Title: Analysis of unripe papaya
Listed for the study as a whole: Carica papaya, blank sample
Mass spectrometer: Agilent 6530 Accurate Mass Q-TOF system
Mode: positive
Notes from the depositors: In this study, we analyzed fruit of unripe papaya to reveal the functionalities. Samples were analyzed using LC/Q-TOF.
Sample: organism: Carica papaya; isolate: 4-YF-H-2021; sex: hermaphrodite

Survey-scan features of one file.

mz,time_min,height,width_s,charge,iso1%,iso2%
149.953,20.50,1.6e3,13,-,-,-
198.939,20.51,1.2e3,5,-,-,-
122.962,20.52,1.2e3,2,-,-,-
111.010,20.56,2.1e3,55,-,-,-
128.025,20.60,1.2e3,4,-,-,-
223.987,20.62,1.9e3,5,-,-,-
198.941,20.64,1.2e3,7,-,-,-
128.022,20.64,1.3e3,6,-,-,-
122.953,20.67,1.3e3,1,-,-,-
127.013,20.67,3.4e3,1,-,-,-
107.061,20.67,1.9e3,1,-,-,-
200.132,20.71,1.4e3,2,-,-,-
112.006,20.72,1.9e3,19,-,-,-
152.035,20.72,1.4e3,1,-,-,-
89.060,20.73,1.2e3,9,-,-,-
182.969,20.73,1.4e3,4,-,-,-
107.070,20.77,2.2e3,28,-,-,-
171.148,20.77,1.2e3,5,-,-,-
168.049,20.79,2.6e3,14,-,-,-
143.000,20.79,2.3e3,18,-,-,-
198.940,20.79,1.3e3,2,-,-,-
149.951,20.80,1.4e3,15,-,-,-
128.024,20.89,1.3e3,14,-,-,-
255.935,20.89,1.2e3,3,-,-,-
342.262,20.91,3.2e3,5,1,30,-
223.987,20.92,1.9e3,14,-,-,-
182.970,20.92,1.5e3,8,-,-,-
161.094,20.95,1.8e3,3,-,-,-
149.954,20.99,1.2e3,4,-,-,-
223.988,20.99,2.3e3,33,-,-,-
161.094,20.99,1.3e3,1,-,-,-
223.991,21.07,1.7e3,3,-,-,-
187.225,21.11,1.8e3,6,-,-,-
149.952,21.14,1.5e3,28,-,-,-
198.940,21.15,1.4e3,25,-,-,-
182.973,21.23,1.4e3,7,-,-,-
158.967,21.25,1.8e3,20,-,-,-
182.969,21.26,1.5e3,2,-,-,-
922.010,21.27,1.5e3,20,-,-,-
97.968,21.28,1.6e3,51,-,-,-
143.001,21.31,2.0e3,19,-,-,-
182.968,21.31,1.5e3,2,-,-,-
128.024,21.33,1.2e3,5,-,-,-
158.965,21.36,1.7e3,6,-,-,-
171.148,21.48,1.5e3,18,-,-,-
112.007,21.51,2.1e3,176,-,-,-
384.296,21.52,1.3e3,7,-,-,-
158.963,21.54,1.3e3,2,-,-,-
143.001,21.55,2.2e3,16,-,-,-
182.971,21.56,1.5e3,16,-,-,-
84.960,21.59,3.5e3,249,-,-,-
168.051,21.60,1.8e3,2,-,-,-
223.989,21.61,1.9e3,12,-,-,-
163.075,21.62,1.6e3,10,-,-,-
143.002,21.65,2.0e3,8,-,-,-
230.173,21.67,1.3e3,4,-,-,-
152.037,21.72,1.3e3,14,-,-,-
223.988,21.74,1.7e3,1,-,-,-
200.163,21.77,1.4e3,6,-,-,-
198.938,21.79,1.4e3,4,-,-,-
163.074,21.84,1.5e3,4,-,-,-
198.940,21.84,1.3e3,15,-,-,-
171.149,21.87,1.4e3,13,-,-,-
182.966,21.88,1.2e3,3,-,-,-
223.989,21.89,1.8e3,11,-,-,-
153.034,21.91,1.5e3,4,-,-,-
152.038,21.91,1.3e3,5,-,-,-
182.970,21.91,1.7e3,5,-,-,-
158.966,21.92,1.8e3,28,-,-,-
163.075,21.93,1.2e3,3,-,-,-
158.963,21.94,1.5e3,2,-,-,-
122.964,21.96,1.7e3,7,-,-,-
128.024,21.97,1.3e3,23,-,-,-
182.967,22.02,1.4e3,2,-,-,-
158.965,22.04,1.5e3,5,-,-,-
149.953,22.04,2.0e3,3,-,-,-
115.075,22.06,1.3e3,7,-,-,-
111.043,22.09,2.5e3,12,-,-,-
115.076,22.11,1.2e3,4,-,-,-
158.969,22.12,1.5e3,1,-,-,-
239.132,22.13,1.3e3,2,-,-,-
223.987,22.16,1.9e3,2,-,-,-
152.035,22.17,1.3e3,6,-,-,-
239.130,22.21,1.4e3,7,-,-,-
168.051,22.21,2.7e3,4,-,-,-
143.000,22.22,2.2e3,127,-,-,-
158.967,22.22,1.7e3,20,-,-,-
198.939,22.28,1.3e3,16,-,-,-
182.971,22.31,1.3e3,12,-,-,-
239.128,22.32,1.5e3,6,-,-,-
128.024,22.32,1.3e3,33,-,-,-
223.988,22.38,2.1e3,35,-,-,-
182.967,22.39,1.4e3,2,-,-,-
168.050,22.42,3.0e3,92,-,-,-
239.127,22.44,1.7e3,4,-,-,-
163.075,22.45,1.5e3,32,-,-,-
182.970,22.47,1.3e3,4,-,-,-
246.243,22.48,1.4e3,2,-,-,-
151.108,22.48,1.2e3,3,-,-,-
182.968,22.52,1.3e3,2,-,-,-
198.939,22.52,1.4e3,8,-,-,-
168.051,22.53,2.2e3,2,-,-,-
223.989,22.55,1.6e3,2,-,-,-
223.986,22.55,1.7e3,1,-,-,-
239.132,22.57,1.4e3,3,-,-,-
223.990,22.59,1.7e3,3,-,-,-
198.937,22.62,1.5e3,2,-,-,-
168.049,22.63,2.6e3,10,-,-,-
223.987,22.63,2.0e3,10,-,-,-
171.147,22.64,1.2e3,22,-,-,-
158.966,22.64,1.9e3,6,-,-,-
239.128,22.66,1.8e3,11,-,-,-
163.075,22.70,1.8e3,15,-,-,-
153.033,22.72,1.3e3,10,-,-,-
223.991,22.72,1.5e3,2,-,-,-
163.077,22.73,1.4e3,1,-,-,-
198.941,22.73,1.2e3,6,-,-,-
158.968,22.75,1.4e3,8,-,-,-
182.968,22.79,1.5e3,1,-,-,-
149.952,22.79,1.2e3,10,-,-,-
168.049,22.81,2.7e3,9,-,-,-
182.967,22.84,1.2e3,2,-,-,-
223.988,22.85,1.9e3,17,-,-,-
152.035,22.87,1.5e3,12,-,-,-
198.938,22.90,1.3e3,5,-,-,-
158.967,22.90,1.5e3,4,-,-,-
128.024,22.90,1.3e3,12,-,-,-
168.050,22.96,2.7e3,20,-,-,-
198.939,22.97,1.4e3,10,-,-,-
111.010,22.98,2.1e3,135,-,-,-
158.967,23.01,1.4e3,5,-,-,-
103.956,23.01,1.3e3,25,-,-,-
171.146,23.08,1.5e3,15,-,-,-
158.964,23.11,1.3e3,4,-,-,-
214.913,23.12,1.2e3,10,-,-,-
223.988,23.12,1.9e3,8,-,-,-
182.972,23.13,1.5e3,3,-,-,-
191.163,23.16,1.4e3,8,-,-,-
239.127,23.19,2.4e3,34,1,20,-
128.023,23.19,1.5e3,16,-,-,-
261.109,23.20,1.3e3,13,-,-,-
198.938,23.23,1.4e3,3,-,-,-
255.936,23.23,1.3e3,1,-,-,-
182.970,23.25,1.2e3,3,-,-,-
107.070,23.29,1.5e3,3,-,-,-
239.129,23.31,2.2e3,2,-,-,-
223.987,23.31,1.8e3,11,-,-,-
182.967,23.31,1.4e3,2,-,-,-
214.179,23.35,1.6e3,13,-,-,-
232.189,23.38,2.2e3,4,-,-,-
115.075,23.40,1.4e3,4,-,-,-
182.972,23.42,1.2e3,2,-,-,-
223.988,23.42,1.9e3,3,-,-,-
182.970,23.44,1.2e3,7,-,-,-
97.968,23.45,1.5e3,38,-,-,-
223.986,23.46,1.8e3,3,-,-,-
223.990,23.48,1.8e3,1,-,-,-
122.963,23.49,1.2e3,17,-,-,-
158.965,23.51,1.2e3,2,-,-,-
173.152,23.51,1.8e3,8,-,-,-
277.084,23.56,1.2e3,2,-,-,-
158.968,23.58,1.3e3,5,-,-,-
164.078,23.59,1.7e3,7,-,-,-
198.938,23.61,1.4e3,37,-,-,-
158.966,23.63,1.3e3,5,-,-,-
144.979,23.63,1.3e3,3,-,-,-
182.969,23.69,1.5e3,10,-,-,-
221.072,23.70,2.4e3,8,-,-,-
299.182,23.72,1.9e3,4,-,-,-
255.939,23.72,1.5e3,1,-,-,-
128.023,23.74,1.4e3,17,-,-,-
163.037,23.75,2.6e3,8,-,-,-
158.968,23.75,1.3e3,2,-,-,-
191.164,23.80,1.4e3,2,-,-,-
158.966,23.86,1.4e3,3,-,-,-
168.049,23.89,3.0e3,183,-,-,-
256.153,23.94,1.7e3,10,-,-,-
163.175,23.94,3.8e3,7,-,-,-
239.249,23.94,2.2e3,6,-,-,-
308.204,23.95,3.7e3,5,1,28,-
291.179,23.95,2.4e3,4,1,21,-
191.163,23.95,1.9e3,7,-,-,-
107.070,23.98,1.3e3,14,-,-,-
291.176,23.99,1.9e3,1,-,-,-
182.972,24.04,1.2e3,7,-,-,-
128.023,24.04,1.2e3,9,-,-,-
239.249,24.05,2.3e3,7,-,-,-
307.100,24.05,1.3e3,3,-,-,-
152.035,24.07,1.3e3,27,-,-,-
158.967,24.09,1.3e3,20,-,-,-
171.147,24.12,1.4e3,16,-,-,-
143.000,24.13,2.1e3,24,-,-,-
182.968,24.14,1.3e3,10,-,-,-
205.140,24.14,1.2e3,2,-,-,-
111.010,24.19,2.0e3,71,-,-,-
343.292,24.21,2.3e3,4,-,-,-
182.969,24.22,1.3e3,5,-,-,-
263.115,24.25,1.3e3,7,-,-,-
278.088,24.26,1.8e3,3,-,-,-
278.085,24.27,2.0e3,8,-,-,-
118.092,24.27,2.4e3,8,-,-,-
279.081,24.28,1.3e3,6,-,-,-
307.100,24.29,3.6e3,6,1,34,23
256.152,24.29,3.8e3,7,1,18,-
323.078,24.30,1.5e3,6,-,-,-
57.034,24.30,1.3e3,6,-,-,-
105.033,24.31,1.5e3,8,-,-,-
182.969,24.38,1.2e3,9,-,-,-
256.153,24.40,1.2e3,3,-,-,-
88.047,24.44,1.2e3,3,-,-,-
199.178,24.45,2.0e3,6,-,-,-
158.965,24.45,1.5e3,5,-,-,-
158.967,24.48,1.3e3,3,-,-,-
171.147,24.49,1.3e3,19,-,-,-
223.987,24.50,2.4e3,84,-,-,-
182.966,24.50,1.3e3,3,-,-,-
66.018,24.53,1.2e3,2,-,-,-
152.035,24.55,1.3e3,19,-,-,-
198.938,24.58,1.3e3,18,-,-,-
229.195,24.59,1.9e3,4,-,-,-
158.969,24.63,1.2e3,5,-,-,-
182.970,24.64,1.4e3,8,-,-,-
225.193,24.69,2.0e3,5,-,-,-
286.270,24.71,1.9e3,5,1,30,-
175.145,24.75,1.4e3,6,-,-,-
259.236,24.77,1.5e3,8,-,-,-
250.175,24.78,3.4e3,16,-,-,-
158.966,24.78,1.3e3,8,-,-,-
193.156,24.79,1.5e3,5,-,-,-
128.023,24.81,1.3e3,19,-,-,-
301.283,24.82,3.1e3,5,-,-,-
152.036,24.82,1.2e3,16,-,-,-
182.967,24.82,1.3e3,3,-,-,-
228.315,24.82,1.6e3,3,-,-,-
107.070,24.82,1.2e3,10,-,-,-
270.169,24.84,1.6e3,5,-,-,-
266.150,24.85,2.2e3,15,-,-,-
228.312,24.86,1.3e3,1,-,-,-
255.936,24.87,1.3e3,3,-,-,-
158.968,24.87,1.2e3,9,-,-,-
193.148,24.89,1.7e3,5,-,-,-
240.130,24.92,2.3e3,35,-,-,-
198.937,24.97,1.2e3,7,-,-,-
229.195,24.98,1.2e3,3,-,-,-
254.137,25.01,1.9e3,6,-,-,-
182.967,25.01,1.2e3,2,-,-,-
115.075,25.02,1.7e3,6,-,-,-
290.270,25.04,1.3e3,2,-,-,-
277.085,25.05,1.4e3,5,-,-,-
223.988,25.12,2.1e3,22,-,-,-
277.087,25.15,1.4e3,5,-,-,-
107.069,25.15,1.3e3,1,-,-,-
205.143,25.15,1.7e3,22,-,-,-
182.969,25.16,1.3e3,6,-,-,-
128.023,25.18,1.2e3,21,-,-,-
270.169,25.19,1.5e3,10,-,-,-
277.084,25.19,1.3e3,7,-,-,-
228.194,25.20,2.4e3,1,-,-,-
121.051,25.22,2.3e3,1,-,-,-
228.195,25.24,2.7e3,9,-,-,-
270.172,25.25,1.2e3,8,-,-,-
387.180,25.30,3.3e3,5,1,31,-
404.206,25.30,1.5e3,4,-,-,-
111.010,25.31,1.9e3,3,-,-,-
224.064,25.31,1.4e3,6,-,-,-
182.968,25.32,1.3e3,2,-,-,-
112.010,25.33,1.7e3,2,-,-,-
159.156,25.34,2.3e3,6,-,-,-
268.155,25.36,1.4e3,6,-,-,-
259.092,25.36,1.3e3,3,-,-,-
182.970,25.37,1.7e3,4,-,-,-
223.987,25.38,1.9e3,26,-,-,-
164.078,25.38,1.5e3,6,-,-,-
112.006,25.41,1.9e3,39,-,-,-
270.168,25.41,1.5e3,9,-,-,-
228.193,25.45,2.2e3,20,-,-,-
198.938,25.45,1.3e3,7,-,-,-
184.131,25.49,2.2e3,6,-,-,-
277.083,25.50,1.3e3,11,-,-,-
200.236,25.62,2.3e3,6,-,-,-
288.287,25.63,2.0e3,5,-,-,-
153.032,25.64,1.3e3,8,-,-,-
240.128,25.64,1.4e3,4,-,-,-
164.075,25.65,1.3e3,3,-,-,-
182.970,25.65,1.2e3,4,-,-,-
164.077,25.66,1.5e3,8,-,-,-
171.146,25.67,1.3e3,13,-,-,-
302.266,25.67,1.5e3,3,-,-,-
267.195,25.71,3.0e3,6,-,-,-
128.022,25.71,1.2e3,5,-,-,-
237.111,25.72,1.5e3,6,-,-,-
97.968,25.72,1.3e3,10,-,-,-
415.040,25.72,2.5e3,1,-,-,-
240.131,25.72,1.4e3,2,-,-,-
261.111,25.72,3.8e3,3,-,-,-
198.939,25.73,1.2e3,8,-,-,-
143.000,25.75,2.0e3,78,-,-,-
270.172,25.75,1.3e3,4,-,-,-
277.081,25.77,1.3e3,7,-,-,-
158.155,25.80,1.2e3,3,-,-,-
228.196,25.82,1.9e3,8,-,-,-
387.180,25.82,1.6e3,3,-,-,-
112.008,25.82,1.5e3,5,-,-,-
258.242,25.84,3.1e3,5,1,21,-
240.130,25.84,1.4e3,15,-,-,-
237.113,25.85,1.3e3,4,-,-,-
223.987,25.85,1.5e3,4,-,-,-
128.021,25.86,1.2e3,2,-,-,-
182.968,25.86,1.2e3,11,-,-,-
158.152,25.88,1.5e3,6,-,-,-
205.142,25.88,1.3e3,16,-,-,-
387.177,25.89,2.9e3,5,-,-,-
205.142,25.89,1.4e3,9,-,-,-
198.938,25.90,1.3e3,10,-,-,-
152.036,25.91,1.2e3,17,-,-,-
171.146,25.92,1.3e3,14,-,-,-
228.193,25.92,2.1e3,13,-,-,-
114.090,25.92,1.4e3,8,-,-,-
225.193,25.97,2.7e3,6,-,-,-
59.050,26.02,1.5e3,9,-,-,-
117.091,26.08,1.2e3,5,-,-,-
59.054,26.08,1.2e3,2,-,-,-
112.006,26.09,1.8e3,13,-,-,-
223.987,26.10,1.8e3,20,-,-,-
205.077,26.11,1.6e3,5,-,-,-
488.258,26.11,1.5e3,7,-,-,-
455.152,26.11,2.2e3,4,-,-,-
447.236,26.11,1.5e3,6,-,-,-
790.374,26.12,1.7e3,4,-,-,-
430.201,26.13,1.5e3,7,-,-,-
129.053,26.13,1.7e3,6,-,-,-
390.186,26.13,1.3e3,4,-,-,-
795.329,26.13,1.2e3,4,-,-,-
427.134,26.14,2.9e3,7,-,-,-
268.125,26.14,2.5e3,6,-,-,-
433.238,26.14,1.5e3,7,-,-,-
147.065,26.14,1.7e3,7,-,-,-
107.070,26.15,1.2e3,12,-,-,-
117.091,26.20,1.3e3,4,-,-,-
228.193,26.21,1.6e3,8,-,-,-
425.094,26.22,3.2e3,1,1,27,-
223.967,26.22,1.6e3,1,-,-,-
204.118,26.23,2.0e3,1,-,-,-
127.012,26.24,3.4e3,1,-,-,-
141.944,26.24,2.7e3,1,-,-,-
513.241,26.25,1.3e3,6,-,-,-
59.050,26.25,1.4e3,40,-,-,-
419.223,26.25,1.3e3,4,-,-,-
425.133,26.26,3.0e3,9,-,-,-
168.049,26.26,2.7e3,26,-,-,-
205.141,26.26,1.2e3,5,-,-,-
228.195,26.27,1.3e3,2,-,-,-
107.070,26.28,1.4e3,11,-,-,-
409.159,26.28,3.4e3,5,1,24,-
172.167,26.29,2.1e3,5,-,-,-
204.136,26.29,2.7e3,6,-,-,-
112.006,26.31,1.7e3,16,-,-,-
143.000,26.36,1.9e3,69,-,-,-
182.967,26.36,1.2e3,3,-,-,-
127.023,26.37,3.7e3,180,-,-,-
97.968,26.37,1.2e3,9,-,-,-
223.987,26.38,1.9e3,45,-,-,-
171.147,26.40,1.7e3,13,-,-,-
240.130,26.41,1.6e3,26,-,-,-
270.166,26.41,1.3e3,1,-,-,-
205.135,26.43,1.2e3,3,-,-,-
117.090,26.46,1.5e3,12,-,-,-
371.324,26.47,3.3e3,5,1,28,-
125.985,26.48,3.1e3,105,-,-,-
111.009,26.50,1.7e3,32,-,-,-
182.967,26.52,1.2e3,4,-,-,-
141.957,26.53,3.6e3,42,-,-,-
579.288,26.58,1.4e3,6,-,-,-
513.238,26.58,1.3e3,3,-,-,-
418.221,26.58,3.3e3,6,-,-,-
182.967,26.58,1.4e3,4,-,-,-
242.282,26.59,1.8e3,5,-,-,-
513.242,26.60,1.4e3,2,1,42,-
694.396,26.60,1.2e3,6,-,-,-
152.036,26.65,1.3e3,21,-,-,-
182.970,26.65,1.3e3,6,-,-,-
112.006,26.66,1.9e3,61,-,-,-
171.147,26.68,1.3e3,28,-,-,-
330.262,26.70,1.7e3,4,-,-,-
228.193,26.77,1.9e3,60,-,-,-
240.130,26.78,1.3e3,7,-,-,-
240.128,26.88,1.2e3,5,-,-,-
425.131,26.91,1.4e3,4,1,28,-
518.319,26.94,1.4e3,6,-,-,-
107.070,26.97,1.3e3,23,-,-,-
270.166,27.01,1.3e3,10,-,-,-
425.133,27.02,2.8e3,7,-,-,-
388.182,27.02,2.8e3,11,1,27,-
409.159,27.02,2.2e3,15,1,28,-
404.205,27.04,2.9e3,5,1,22,-
223.987,27.04,1.9e3,9,-,-,-
141.957,27.06,3.2e3,76,-,-,-
107.070,27.06,1.4e3,13,-,-,-
59.051,27.08,1.5e3,12,-,-,-
114.090,27.08,1.7e3,39,-,-,-
